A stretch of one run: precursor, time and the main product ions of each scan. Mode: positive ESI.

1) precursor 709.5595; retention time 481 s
353.2661	999
354.2704	176
355.2771	23
379.2824	736
380.2854	171

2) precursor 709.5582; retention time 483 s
353.2666	999
354.2694	231
355.2776	47
377.2721	22
379.2832	775
380.2865	179
381.2905	23
383.1666	26

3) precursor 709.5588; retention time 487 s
353.2654	428
354.2716	57
379.2821	999
380.2863	237
381.2863	24

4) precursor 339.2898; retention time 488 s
95.0855	96
97.1032	135
131.0008	354
132.9934	116
139.0073	171
140.9850	395
142.9774	167
142.9960	124
148.9911	105
149.0085	176
153.0020	98
157.0140	169
158.9758	109
163.0041	156
165.0012	177
166.9987	138
167.0338	254
169.0167	124
170.9914	293
174.9904	437
175.0187	103
176.9845	329
185.0157	230
189.0060	709
190.9990	311
191.0340	137
197.0085	147
199.0243	96
201.0149	121
203.0225	206
205.0134	144
209.0120	96
227.0350	119
319.1935	346
337.1011	140
337.2083	999

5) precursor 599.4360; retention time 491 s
319.1945	249
320.2006	25
321.2259	21
337.2054	999
338.2077	225
339.2069	24
339.2393	25
355.2144	171
356.2195	50

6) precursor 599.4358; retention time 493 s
319.1956	247
319.3421	21
320.1953	27
337.2057	999
338.2063	171
355.2151	213
356.2188	30

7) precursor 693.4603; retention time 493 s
168.9781	81
174.9919	83
181.0513	95
184.0750	192
185.0113	121
189.0064	259
190.9982	100
199.0302	91
203.0195	168
207.0661	127
209.0850	146
225.0181	106
225.0397	290
226.0488	102
227.0467	81
231.0312	128
239.0593	211
241.0497	122
333.1453	94
334.1781	133
335.1564	369
335.2538	78
336.1551	127
337.1063	566
337.1693	999
338.1076	160
338.1394	110
338.1762	295
339.1093	111
339.1637	499
339.2524	80
340.1720	82
355.1948	238
356.1951	145
413.2198	230
414.2416	88

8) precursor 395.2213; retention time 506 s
116.9721	167
143.0006	142
147.0047	81
148.9601	137
150.9555	204
155.0388	116
156.9795	170
157.0189	85
158.0108	92
158.9794	82
158.9939	123
159.0322	143
162.9879	95
163.0275	103
170.9925	338
172.9890	138
174.9914	999
176.9869	281
177.0074	339
181.0529	167
183.0522	106
185.0139	240
187.0226	167
189.0060	967
191.0048	82
197.0688	92
199.0280	138
203.0222	211
205.0415	87
207.0651	105
209.0815	97
217.0365	191
283.1239	88
337.2032	112
349.1843	138
367.1937	93

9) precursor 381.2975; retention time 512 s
116.9842	118
131.0002	235
134.9967	134
140.9896	119
142.9998	206
149.0121	197
153.0211	136
155.0144	126
156.9812	123
157.0157	149
159.0092	105
161.0100	242
167.0386	233
169.0185	211
170.9952	427
171.0309	208
172.9900	125
174.9896	668
176.9854	201
179.0362	140
181.0515	288
183.0318	160
185.0100	634
185.0483	90
187.0028	155
189.0058	999
191.0005	255
192.9976	102
195.0681	172
199.0254	349
203.0222	508
205.0174	124
209.0800	160
213.0426	135
337.1693	110
339.1851	123

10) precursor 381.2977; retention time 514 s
130.9976	290
132.9956	139
140.9868	180
142.9992	271
144.9946	122
145.0143	121
146.9967	124
151.0051	243
153.0219	209
156.9852	124
157.0156	301
159.0069	118
163.0081	117
163.0271	169
167.0371	300
169.0182	206
170.9949	389
171.0324	145
172.9933	200
174.9901	856
176.9853	175
181.0512	215
183.0421	135
185.0104	731
185.0456	117
187.0062	329
189.0034	999
190.0072	144
191.0002	400
195.0686	185
199.0275	452
203.0215	539
205.0154	142
217.0398	168
223.0979	134
239.0536	130

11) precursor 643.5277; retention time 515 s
107.0841	18
119.0894	18
149.1334	22
155.0180	35
184.0740	100
254.0929	19
263.1303	19
266.0594	18
279.1388	19
339.2234	31
339.2924	44
340.3008	18
343.0199	22
361.2762	45
362.2665	21
389.2823	25
407.3110	25
641.4286	38
641.4682	31
641.9288	23
643.5270	999

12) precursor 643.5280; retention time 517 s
121.1005	44
168.1462	35
171.0153	54
175.9754	36
184.0696	126
188.0173	53
211.0837	44
213.0382	36
259.8806	53
294.0947	34
297.9111	46
321.2048	41
339.0192	35
339.2274	64
339.2908	116
606.5192	37
641.4375	99
641.9642	50
643.5263	999

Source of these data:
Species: Homo sapiens
Mass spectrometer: maXis
Clinical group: healthy
Method: positive ESI, C18 RP-UPLC, maXis Impact, 5 uL injection
Material: breast milk
Extract: methanol-water (4:1)
